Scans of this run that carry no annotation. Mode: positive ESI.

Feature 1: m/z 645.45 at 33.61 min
359.2207 | 100.0
361.2932 | 99.2
385.2148 | 60.6
201.1339 | 20.6
387.3124 | 17.1
269.2957 | 14.0
183.0423 | 12.6
197.2054 | 12.0
203.1220 | 11.8
335.2974 | 11.7
199.1791 | 11.1
223.1490 | 9.6
241.0272 | 9.1
386.1734 | 8.6

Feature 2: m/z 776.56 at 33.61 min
744.5029 | 100.0
743.4760 | 57.7
745.4969 | 43.7
575.3931 | 37.4
576.4209 | 12.4
478.3375 | 6.5
573.4560 | 3.5
496.4211 | 3.2

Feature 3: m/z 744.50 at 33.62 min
484.2895 | 100.0
478.3292 | 56.7
496.3196 | 51.0
485.2556 | 40.7
466.2446 | 35.1
477.3437 | 23.4
495.3066 | 17.4
497.4139 | 17.2
467.3210 | 15.9
479.4836 | 13.8
494.3945 | 12.2
476.3132 | 10.7
249.1752 | 9.2
486.4067 | 6.7

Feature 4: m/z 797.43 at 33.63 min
597.4225 | 100.0
596.4037 | 15.4
313.2546 | 13.9
595.4027 | 6.6
311.3517 | 3.6

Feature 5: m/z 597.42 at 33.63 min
313.2784 | 100.0
311.2823 | 23.1
339.2897 | 11.0
367.2615 | 9.2
337.3810 | 9.2
309.2531 | 7.6
310.1855 | 4.9
269.1245 | 4.8
293.3065 | 4.8
338.2355 | 4.1
201.1798 | 3.7

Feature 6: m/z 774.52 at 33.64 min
742.4131 | 100.0
573.4945 | 46.7
743.5153 | 46.3
574.4487 | 16.4
476.3871 | 6.8
575.4679 | 4.1
494.3395 | 4.0
516.2552 | 3.5
313.3203 | 3.3
571.4089 | 3.1
572.5593 | 3.0

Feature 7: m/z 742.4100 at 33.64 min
484.2628 | 100.0
476.3271 | 83.5
494.3550 | 67.0
466.2325 | 42.9
485.3307 | 21.3
477.3398 | 20.4
495.3932 | 16.4
467.3038 | 9.6
249.1251 | 5.2
236.1343 | 4.1

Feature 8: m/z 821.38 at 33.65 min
621.4591 | 100.0
619.4195 | 51.1
620.5726 | 35.8
335.3248 | 15.3
759.4459 | 11.1
758.4295 | 9.6
361.2301 | 8.2
333.2493 | 8.2
757.3514 | 4.1
269.2371 | 3.4

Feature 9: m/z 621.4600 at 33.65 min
335.2679 | 100.0
361.2723 | 46.7
337.2675 | 46.5
333.2474 | 27.0
243.1573 | 16.0
334.3404 | 13.3
362.2227 | 10.7
203.1041 | 10.6
269.1880 | 9.5
363.2443 | 6.5
267.2633 | 6.3
201.1469 | 5.8
261.0943 | 5.6
187.1221 | 5.2

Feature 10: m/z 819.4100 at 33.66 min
619.3607 | 100.0
757.4226 | 33.4
333.2439 | 13.8
620.3790 | 11.9
361.2330 | 5.4
756.3980 | 5.1
617.3964 | 3.4

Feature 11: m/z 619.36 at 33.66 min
333.2979 | 100.0
361.2759 | 52.0
269.1332 | 25.2
335.2330 | 21.1
359.2689 | 13.2
241.2401 | 12.3
203.1326 | 11.2
199.1714 | 7.4
243.2504 | 7.1
183.1184 | 6.5
259.2396 | 6.2
185.0739 | 5.8
187.2015 | 5.4
213.0091 | 5.4

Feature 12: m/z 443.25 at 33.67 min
399.1657 | 100.0
400.1454 | 31.2
413.1501 | 12.8
414.2230 | 4.8
415.1620 | 4.5

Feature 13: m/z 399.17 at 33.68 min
355.0627 | 100.0
356.1896 | 32.8
369.1573 | 14.3
264.2887 | 8.9
371.1297 | 8.1
263.0822 | 6.5
372.2892 | 5.9
316.3439 | 5.3
370.1142 | 4.2
311.2064 | 3.2

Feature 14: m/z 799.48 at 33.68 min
599.4789 | 100.0
768.4340 | 92.9
598.4666 | 83.9
597.4055 | 26.8
313.2755 | 20.6
314.2721 | 6.6
600.5770 | 6.2
502.3183 | 5.5
341.3642 | 4.8
516.3643 | 4.4
520.3984 | 3.0

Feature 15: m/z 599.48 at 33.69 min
313.2318 | 100.0
314.3407 | 45.5
341.3907 | 38.1
312.1930 | 13.7
339.2686 | 10.3
368.3735 | 8.8
340.2540 | 8.4
367.3538 | 7.9
311.2342 | 7.2
315.3686 | 6.7
338.2595 | 4.6
269.2190 | 4.0
337.3302 | 3.7
199.1063 | 3.7

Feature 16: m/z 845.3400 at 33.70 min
645.4334 | 100.0
643.4511 | 29.9
781.3316 | 17.2
644.5671 | 16.0
783.4312 | 15.4
782.3725 | 12.7
359.2303 | 11.0
361.3168 | 8.1
646.3628 | 6.5
385.2457 | 3.4

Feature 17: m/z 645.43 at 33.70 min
361.2873 | 100.0
359.2511 | 82.0
385.2911 | 78.9
269.1857 | 21.4
201.0396 | 20.6
387.3177 | 15.5
386.3346 | 14.3
267.2227 | 12.0
203.1380 | 10.7
317.3608 | 10.1
199.0790 | 10.0
335.2339 | 9.4
197.1323 | 8.9
305.0946 | 8.4

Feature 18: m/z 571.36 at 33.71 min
285.2518 | 100.0
313.2102 | 94.0
311.2377 | 10.4
241.0986 | 6.3
286.1715 | 6.1
269.0865 | 5.3
203.2187 | 5.2
341.2708 | 4.8
319.3203 | 4.2
337.2009 | 3.6
184.9886 | 3.4

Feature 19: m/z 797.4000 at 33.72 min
597.4728 | 100.0
596.5900 | 22.3
313.2755 | 13.1
595.4462 | 4.2
598.5734 | 3.6
693.4200 | 3.4
734.4906 | 3.3
735.5209 | 3.1

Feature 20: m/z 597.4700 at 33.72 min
313.2675 | 100.0
311.3073 | 17.1
339.2549 | 16.5
367.3383 | 15.0
337.2423 | 12.4
309.1160 | 9.0
293.3035 | 6.0
310.1156 | 5.9
338.3979 | 3.7

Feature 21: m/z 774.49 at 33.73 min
742.4510 | 100.0
743.4673 | 45.3
573.4013 | 40.0
574.4425 | 11.7
476.3416 | 6.4
575.4384 | 3.2
516.3099 | 3.2

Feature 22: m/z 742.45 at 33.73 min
484.2692 | 100.0
476.2859 | 78.6
494.2828 | 60.2
466.2509 | 43.9
485.3546 | 22.6
477.4207 | 14.7
495.3925 | 13.4
467.3124 | 10.9
249.0336 | 5.1
373.4126 | 4.5

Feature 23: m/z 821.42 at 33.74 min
621.4496 | 100.0
620.5353 | 49.9
619.4005 | 40.8
335.2177 | 16.1
758.4157 | 12.8
759.4733 | 10.1
333.1953 | 7.7
361.2836 | 7.5
337.2716 | 4.1
622.5104 | 4.0
757.5797 | 3.4

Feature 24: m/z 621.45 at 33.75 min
335.2297 | 100.0
337.1271 | 47.6
361.1758 | 40.6
334.2675 | 25.2
333.2129 | 23.8
269.2285 | 15.2
243.2778 | 13.8
241.1659 | 13.3
201.0422 | 7.9
362.2809 | 7.4
242.1245 | 6.5
203.0327 | 6.0
235.0266 | 5.7
183.0804 | 5.2

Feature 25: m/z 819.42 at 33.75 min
619.3607 | 100.0
757.4482 | 30.2
333.2512 | 13.2
620.4876 | 11.2
756.4284 | 5.5
361.2448 | 4.9

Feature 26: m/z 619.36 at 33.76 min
333.2030 | 100.0
361.2698 | 59.9
241.2013 | 17.6
359.1433 | 15.8
185.0794 | 13.1
269.2654 | 12.9
335.2272 | 12.1
203.1185 | 11.7
199.1802 | 8.9
171.1093 | 7.4
213.2289 | 6.9
243.1823 | 6.4
343.1729 | 6.3
309.3447 | 6.2

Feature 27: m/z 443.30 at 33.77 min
399.1449 | 100.0
400.1483 | 35.1
413.1153 | 15.4
415.1210 | 5.7
414.2524 | 4.7

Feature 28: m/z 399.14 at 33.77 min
355.0808 | 100.0
356.1773 | 27.6
369.0699 | 9.8
263.1623 | 6.5
371.2109 | 6.2
370.2545 | 5.5
383.1021 | 4.3
326.8086 | 3.4

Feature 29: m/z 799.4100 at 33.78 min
598.4913 | 100.0
599.4427 | 93.0
768.4358 | 67.1
597.4693 | 53.6
313.2156 | 18.8
314.1932 | 6.2
502.3732 | 3.9
695.4113 | 3.6
341.3428 | 3.5

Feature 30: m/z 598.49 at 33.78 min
313.2204 | 100.0
314.2043 | 27.3
339.2978 | 16.1
311.2586 | 15.0
337.2847 | 12.6
367.2881 | 12.0
293.3119 | 7.2
341.2979 | 7.0
340.2262 | 4.9
267.2312 | 4.1
338.2605 | 4.1
368.2928 | 3.1
201.0979 | 3.0

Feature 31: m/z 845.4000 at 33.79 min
645.4510 | 100.0
643.4045 | 30.1
644.4501 | 22.8
782.4442 | 13.6
783.3724 | 12.7
646.5295 | 11.3
359.2785 | 10.3
361.3256 | 9.1
781.4174 | 6.6
385.3356 | 4.8

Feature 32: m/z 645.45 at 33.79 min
359.2515 | 100.0
361.1611 | 93.5
385.3043 | 66.4
386.3575 | 36.3
199.0907 | 18.0
239.1038 | 17.7
387.2926 | 17.3
213.2403 | 14.4
243.3006 | 12.2
197.1463 | 11.8
225.2005 | 10.1
267.2920 | 10.0
335.2953 | 9.4
223.1447 | 9.2

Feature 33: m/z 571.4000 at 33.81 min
313.2555 | 100.0
285.2192 | 86.7
341.3630 | 14.4
311.1420 | 9.3
269.3022 | 6.8
339.2541 | 5.1
241.2674 | 4.4
203.0841 | 3.7
286.1853 | 3.6
161.0138 | 3.6
171.1270 | 3.5
199.0074 | 3.0

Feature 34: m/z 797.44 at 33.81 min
597.4254 | 100.0
596.3858 | 17.7
313.2466 | 10.8
595.4075 | 5.8
598.5417 | 4.5
693.3830 | 4.1
734.5367 | 3.5

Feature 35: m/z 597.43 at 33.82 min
313.2263 | 100.0
311.3135 | 20.7
337.3598 | 18.8
339.3210 | 18.8
367.2858 | 17.7
309.2321 | 17.0
310.2659 | 10.8
199.1913 | 4.7
293.2521 | 4.2
185.1419 | 4.2
182.9528 | 3.8
349.3154 | 3.7
269.2928 | 3.1
223.1451 | 3.0

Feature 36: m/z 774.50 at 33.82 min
742.4389 | 100.0
743.4835 | 47.5
573.4980 | 31.6
574.4470 | 10.0
476.3079 | 7.2
516.3098 | 3.6
494.3950 | 3.1

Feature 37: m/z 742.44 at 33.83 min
484.2350 | 100.0
476.3331 | 95.0
494.3480 | 71.5
466.3634 | 39.6
485.3323 | 26.9
477.4034 | 18.1
495.3112 | 17.5
467.3278 | 9.6
249.1501 | 5.7
373.3295 | 5.7

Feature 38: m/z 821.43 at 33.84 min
621.4223 | 100.0
619.4207 | 92.2
620.4376 | 59.7
333.2214 | 14.9
335.2524 | 14.3
758.4837 | 10.1
361.3101 | 8.3
759.4534 | 7.4
337.2548 | 5.6
757.6080 | 4.8
269.2333 | 4.3
334.2374 | 4.2

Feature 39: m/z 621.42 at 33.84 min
335.2499 | 100.0
337.3319 | 47.8
334.2701 | 34.0
361.3790 | 33.4
333.2744 | 30.0
362.4035 | 11.9
269.2874 | 10.7
203.1850 | 10.7
212.9385 | 8.0
185.1170 | 7.1
363.3069 | 7.0
201.0887 | 7.0
336.2470 | 6.8
317.3270 | 5.5

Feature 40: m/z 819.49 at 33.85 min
619.4510 | 100.0
620.5294 | 27.0
757.4767 | 24.7
333.2465 | 16.3
618.8286 | 12.8
756.5223 | 7.8
361.3956 | 5.4

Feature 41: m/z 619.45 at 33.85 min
333.2607 | 100.0
361.3237 | 35.9
269.2168 | 17.4
241.2472 | 12.7
335.2718 | 10.7
203.2442 | 9.7
243.2346 | 6.3
359.3782 | 5.9
271.1298 | 4.3
197.1986 | 4.0
362.3419 | 3.8
201.1433 | 3.8
187.1648 | 3.8
343.2984 | 3.0

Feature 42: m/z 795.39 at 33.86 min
595.4026 | 100.0
733.4811 | 18.7
732.3851 | 12.6
594.6371 | 11.5
309.2090 | 10.9
593.4119 | 5.8
731.5245 | 3.3

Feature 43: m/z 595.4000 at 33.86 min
309.2830 | 100.0
337.2330 | 47.1
285.0862 | 16.0
335.2673 | 13.9
311.3309 | 7.9
241.1813 | 5.7
211.2340 | 5.4
181.1578 | 5.3
197.1027 | 5.0
203.0916 | 5.0
307.1324 | 5.0
319.2451 | 4.9
269.1854 | 4.5
253.2124 | 4.1

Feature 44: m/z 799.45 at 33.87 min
598.4426 | 100.0
599.4317 | 83.2
768.4989 | 46.0
597.4786 | 39.7
313.2244 | 12.1
314.2850 | 7.5
341.3931 | 3.2

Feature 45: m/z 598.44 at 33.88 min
313.2560 | 100.0
314.3060 | 31.7
339.2674 | 19.3
367.2766 | 16.7
337.3461 | 15.8
311.2226 | 15.4
340.3137 | 9.6
312.3648 | 8.6
368.3381 | 7.7
338.2692 | 5.9
341.3867 | 5.7
293.2542 | 5.0
310.2753 | 3.7
309.2947 | 3.5

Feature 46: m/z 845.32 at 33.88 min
645.4240 | 100.0
643.4099 | 58.0
644.4172 | 24.1
781.4803 | 18.4
782.5005 | 15.3
783.5035 | 9.6
359.2828 | 9.0
385.2556 | 6.2
361.2832 | 4.7

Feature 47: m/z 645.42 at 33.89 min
359.2758 | 100.0
385.3105 | 99.7
386.2280 | 69.3
361.2220 | 49.7
387.3636 | 45.9
211.1501 | 20.4
269.1772 | 17.4
185.1823 | 17.2
199.1484 | 16.1
197.1035 | 14.9
203.1049 | 14.4
267.2296 | 13.3
360.2366 | 13.2
317.1261 | 13.1

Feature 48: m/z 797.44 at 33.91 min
597.4730 | 100.0
596.5378 | 31.1
313.2459 | 10.6
595.4453 | 7.1
598.4699 | 6.4
693.3353 | 4.9
734.4276 | 3.3

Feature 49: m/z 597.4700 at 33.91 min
313.2205 | 100.0
339.3440 | 29.5
310.2950 | 22.6
367.2902 | 22.4
311.2803 | 20.8
337.3654 | 18.0
309.3063 | 15.3
293.1727 | 10.9
338.1975 | 6.5
173.0795 | 5.5
267.2868 | 4.9
287.3299 | 4.0
185.0707 | 3.8
269.1573 | 3.5

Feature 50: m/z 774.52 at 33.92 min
742.4666 | 100.0
743.4537 | 46.9
573.4708 | 25.1
574.4233 | 8.9
476.3257 | 7.1
494.2847 | 3.6
516.2724 | 3.2

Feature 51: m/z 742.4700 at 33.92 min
484.2601 | 100.0
476.3080 | 81.3
494.3571 | 60.7
466.2316 | 35.4
485.2823 | 21.4
477.3145 | 18.6
495.4314 | 14.3
467.3071 | 7.6
249.1559 | 7.5

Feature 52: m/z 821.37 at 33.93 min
619.4197 | 100.0
621.4595 | 67.7
620.4422 | 48.1
333.1829 | 11.9
335.2123 | 10.0
361.2493 | 9.8
758.4457 | 7.8
757.3851 | 5.8
759.4848 | 3.5
334.2070 | 3.4
337.3142 | 3.1
269.0835 | 3.0

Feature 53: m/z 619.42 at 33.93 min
333.2929 | 100.0
361.3102 | 45.5
335.2815 | 27.6
269.2225 | 19.4
203.1167 | 11.1
241.2471 | 10.8
359.2468 | 9.2
334.3154 | 8.8
199.1572 | 8.7
173.0736 | 6.7
185.1069 | 6.3
213.0394 | 6.2
215.1153 | 6.1
243.1191 | 5.5

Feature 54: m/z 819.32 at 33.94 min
619.4022 | 100.0
757.5165 | 15.0
333.2297 | 12.3
756.6308 | 8.2
361.1669 | 5.0
617.3884 | 5.0
755.4944 | 3.1

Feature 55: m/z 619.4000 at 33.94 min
333.2704 | 100.0
361.3781 | 46.9
335.2712 | 23.4
269.1441 | 21.1
241.2333 | 17.3
203.1534 | 10.3
359.2263 | 10.1
185.1463 | 8.3
213.2286 | 8.0
360.6754 | 7.7
199.0850 | 7.1
243.2447 | 5.6
174.9914 | 5.4
215.1618 | 4.7

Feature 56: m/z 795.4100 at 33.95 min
595.4581 | 100.0
733.4571 | 15.3
594.7823 | 14.5
732.4319 | 14.2
309.2152 | 12.5
596.4033 | 5.2
731.5798 | 3.4

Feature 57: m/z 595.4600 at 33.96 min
309.2568 | 100.0
337.2199 | 38.4
285.2199 | 11.4
335.3308 | 11.1
311.3124 | 10.7
171.0985 | 5.1
241.1085 | 4.8
201.1083 | 4.7
243.2832 | 4.7
203.1849 | 4.6
173.1228 | 4.4
213.2013 | 3.8
308.1193 | 3.8
307.2479 | 3.7

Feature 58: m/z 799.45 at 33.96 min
598.5021 | 100.0
599.4684 | 73.9
597.4886 | 36.1
768.4761 | 34.3
313.2396 | 9.0
314.3325 | 4.9
596.5431 | 3.6

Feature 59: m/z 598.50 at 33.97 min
313.2288 | 100.0
314.2864 | 53.0
339.2319 | 29.4
341.3603 | 24.9
367.4020 | 24.6
337.3000 | 21.8
312.3393 | 18.6
340.3369 | 17.5
338.2878 | 14.7
311.2053 | 12.7
309.2208 | 7.8
310.1815 | 6.7
241.0528 | 6.7
215.2251 | 5.9

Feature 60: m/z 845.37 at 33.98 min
645.4910 | 100.0
643.4265 | 87.7
644.4331 | 37.1
781.3861 | 24.4
782.3854 | 15.4
359.2673 | 9.8
783.4056 | 9.3
385.3023 | 8.8
361.3610 | 4.2

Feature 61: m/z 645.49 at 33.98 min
385.2143 | 100.0
361.2905 | 85.3
386.2537 | 70.7
359.1652 | 62.2
387.3430 | 51.0
360.2910 | 32.5
241.1622 | 27.7
237.1929 | 17.8
335.2952 | 17.0
212.9199 | 15.4
185.2040 | 15.2
267.2256 | 15.2
201.1114 | 14.6
198.9354 | 13.6

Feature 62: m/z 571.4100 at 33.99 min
313.2629 | 100.0
285.2645 | 87.5
341.3286 | 13.0
311.3507 | 10.1
175.1134 | 4.2
187.0719 | 4.2
203.1997 | 4.0
339.3405 | 3.9
173.0898 | 3.9
269.2234 | 3.8
286.2032 | 3.7
161.0990 | 3.6
185.1897 | 3.5

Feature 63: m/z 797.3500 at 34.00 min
597.4605 | 100.0
595.4145 | 39.8
596.5413 | 39.1
693.4339 | 7.4
313.3208 | 7.2
309.2960 | 5.8
734.4257 | 4.3
694.5524 | 3.6

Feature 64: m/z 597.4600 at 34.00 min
313.2247 | 100.0
339.2177 | 45.7
309.2639 | 30.3
337.1923 | 29.9
310.2033 | 27.4
367.3120 | 24.7
311.2461 | 15.9
338.3314 | 10.7
243.1911 | 6.8
285.1923 | 6.4
293.3082 | 6.2
269.2186 | 5.6
267.1724 | 5.6
185.1208 | 5.5

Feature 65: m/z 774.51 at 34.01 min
742.4835 | 100.0
743.4344 | 43.0
573.4422 | 22.4
574.4813 | 7.3
476.3185 | 5.6
516.3429 | 3.4
494.3044 | 3.1

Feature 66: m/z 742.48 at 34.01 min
484.2176 | 100.0
476.3181 | 80.8
494.3141 | 64.5
466.2561 | 44.3
485.3327 | 28.3
477.3435 | 19.6
495.3269 | 18.0
467.3597 | 11.5
249.0690 | 5.8
373.2408 | 3.9

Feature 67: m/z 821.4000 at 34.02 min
619.4201 | 100.0
621.3813 | 62.8
620.4352 | 61.5
333.2250 | 16.3
335.3225 | 9.7
361.1722 | 9.2
758.4541 | 8.6
334.2203 | 4.3
759.5690 | 4.2
757.4407 | 3.5
269.2217 | 3.3
337.3093 | 3.3

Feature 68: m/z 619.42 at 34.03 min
333.1562 | 100.0
361.2908 | 53.9
335.3147 | 23.4
269.2864 | 19.6
334.3478 | 15.2
241.2303 | 11.2
243.2865 | 11.1
185.1454 | 9.1
362.3029 | 7.8
201.1568 | 7.1
213.1334 | 6.9
359.2358 | 6.2
259.2153 | 4.7
309.2369 | 4.6

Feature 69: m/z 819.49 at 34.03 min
619.3370 | 100.0
620.4632 | 16.1
333.1790 | 15.4
757.4626 | 15.2
361.2722 | 6.5
756.3926 | 6.4

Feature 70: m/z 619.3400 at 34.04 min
333.1849 | 100.0
361.3502 | 56.0
269.2330 | 16.3
335.3031 | 16.1
241.2239 | 14.3
203.1437 | 8.5
359.2921 | 6.6
334.2977 | 5.5
259.1002 | 4.7
180.9188 | 4.3
186.9963 | 4.0
175.0681 | 3.8
213.1632 | 3.5
211.1110 | 3.3

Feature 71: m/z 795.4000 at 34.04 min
595.3764 | 100.0
733.4710 | 12.5
732.4095 | 10.6
309.2900 | 9.1

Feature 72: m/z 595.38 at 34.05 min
309.2574 | 100.0
337.3134 | 36.3
285.2266 | 11.5
335.2791 | 9.2
311.3013 | 8.3
307.1030 | 7.0
241.1755 | 6.5
269.2312 | 5.9
203.0792 | 4.9
185.0913 | 4.2
243.2276 | 4.1
187.1572 | 4.0
211.1056 | 4.0
245.1576 | 3.9

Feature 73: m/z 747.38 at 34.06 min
547.4356 | 100.0
546.5294 | 13.7
716.5367 | 10.8
548.4653 | 9.0
545.4709 | 7.6

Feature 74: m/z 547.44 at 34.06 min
313.1782 | 100.0
291.2579 | 29.5
217.1923 | 27.8
235.1588 | 25.7
239.1638 | 23.1
314.2357 | 19.1
161.0293 | 13.8
221.1375 | 12.3
175.0731 | 8.2
311.2530 | 7.0
361.3262 | 6.9
199.1435 | 6.4
189.1231 | 6.1
229.2866 | 5.1

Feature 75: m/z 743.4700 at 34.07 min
484.2558 | 100.0
485.2535 | 98.8
477.3630 | 91.3
495.2956 | 87.5
476.2475 | 59.5
467.3135 | 45.3
494.3274 | 42.3
466.3251 | 32.9
478.3436 | 24.9
496.2895 | 21.5
486.2602 | 15.1
249.1394 | 9.1
468.2990 | 5.9
250.1661 | 4.8

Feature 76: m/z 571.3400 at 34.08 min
313.2120 | 100.0
285.1604 | 54.6
311.3338 | 6.3
241.2044 | 5.9
319.2777 | 4.9
170.9693 | 4.3

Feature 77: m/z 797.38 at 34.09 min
597.4590 | 100.0
595.4444 | 55.0
596.5334 | 48.5
693.4907 | 7.4
313.3386 | 6.9
309.2370 | 5.4
734.4119 | 4.8
337.1809 | 3.8
694.5043 | 3.1

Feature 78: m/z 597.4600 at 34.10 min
313.2361 | 100.0
339.2559 | 54.2
337.1754 | 53.5
309.1421 | 51.9
367.4011 | 49.9
310.2123 | 46.8
311.3242 | 19.8
338.2381 | 17.4
293.3495 | 12.4
171.0861 | 10.1
335.1584 | 9.6
286.2593 | 8.4
185.1660 | 8.3
241.2373 | 7.6

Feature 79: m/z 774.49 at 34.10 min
742.4443 | 100.0
743.5289 | 45.6
573.4547 | 23.0
574.4516 | 6.7
476.3566 | 5.6
494.3279 | 3.6

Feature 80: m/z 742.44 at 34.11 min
484.2674 | 100.0
476.3136 | 75.4
494.3039 | 59.2
466.2649 | 33.8
485.2984 | 22.1
495.4087 | 17.2
477.2661 | 15.1
467.2567 | 9.3
249.0397 | 5.6
236.2721 | 3.4

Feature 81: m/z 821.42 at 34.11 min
619.3951 | 100.0
620.4475 | 89.9
621.4135 | 72.0
333.1746 | 16.2
758.2869 | 10.6
335.2793 | 8.5
361.2235 | 7.9
334.2092 | 5.8
759.5034 | 5.0
269.1571 | 3.8
362.2308 | 3.8
337.2953 | 3.5

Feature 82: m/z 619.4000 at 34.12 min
333.3234 | 100.0
361.2223 | 41.7
269.1222 | 24.6
335.2964 | 22.7
334.2050 | 19.1
185.1154 | 13.4
241.1421 | 12.1
270.3144 | 9.9
362.3356 | 9.3
183.2324 | 9.2
332.6934 | 7.7
265.0120 | 6.2
213.1941 | 5.8
259.2958 | 5.2

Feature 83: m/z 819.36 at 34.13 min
619.3536 | 100.0
333.2510 | 14.7
757.4597 | 10.5
620.4055 | 6.5
361.2204 | 5.2
756.4729 | 5.1
617.3351 | 4.2

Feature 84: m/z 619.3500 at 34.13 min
333.1609 | 100.0
361.2026 | 75.8
335.3517 | 34.0
269.2667 | 27.3
241.1217 | 15.2
203.1422 | 12.3
213.0681 | 10.9
243.1863 | 10.7
183.2003 | 9.2
187.1333 | 8.8
359.2159 | 8.0
201.2517 | 6.9
343.0938 | 6.2
173.0275 | 6.0

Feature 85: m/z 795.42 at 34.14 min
595.3918 | 100.0
732.4636 | 14.6
733.5299 | 10.4
309.2030 | 8.2
596.5115 | 7.4
337.1010 | 3.2

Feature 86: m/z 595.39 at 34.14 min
309.2162 | 100.0
337.3307 | 35.6
335.2175 | 14.2
311.2250 | 11.0
285.1241 | 8.8
185.0192 | 5.0
211.0775 | 4.6
269.2413 | 4.3
241.2022 | 3.6
199.1432 | 3.4
203.1519 | 3.3
182.9813 | 3.1
213.2094 | 3.1
195.0151 | 3.1

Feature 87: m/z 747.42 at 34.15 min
547.4272 | 100.0
548.5483 | 17.3
546.4239 | 10.2
716.4621 | 10.0
545.4129 | 3.7
714.4453 | 3.1

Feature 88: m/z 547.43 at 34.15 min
313.2516 | 100.0
217.1403 | 43.8
239.1640 | 25.7
235.1829 | 24.4
291.2453 | 24.0
314.3398 | 18.2
175.1337 | 16.0
161.1214 | 15.7
221.1994 | 10.2
361.1511 | 8.0
285.1950 | 7.2
473.4295 | 5.9
176.9948 | 5.7
491.2789 | 5.5

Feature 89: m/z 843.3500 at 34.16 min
643.3763 | 100.0
779.4091 | 42.9
780.3980 | 41.9
781.5040 | 29.3
644.4534 | 10.4
385.2564 | 9.9
359.3126 | 3.9

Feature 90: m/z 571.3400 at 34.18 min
313.2597 | 100.0
285.1483 | 37.0
341.2981 | 10.3
311.1968 | 6.7
241.2179 | 4.3

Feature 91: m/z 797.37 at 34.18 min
597.4619 | 100.0
595.4189 | 48.4
596.4346 | 46.4
693.3953 | 6.3
309.1600 | 6.3
734.4429 | 4.6
313.2824 | 4.6
694.4311 | 3.2

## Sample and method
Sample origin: Ostreococcus marinus
Instrument: LTQ XL
Preparation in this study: Total lipid extracts of phytoplankton cultures analysed by LC-MS on an LTQ XL in positive ion mode.
Method: LTQ XL, positive mode
Extract: total lipid extract
Project: Eukaryotic marine phytoplankton cultures total lipid extracts positive mode
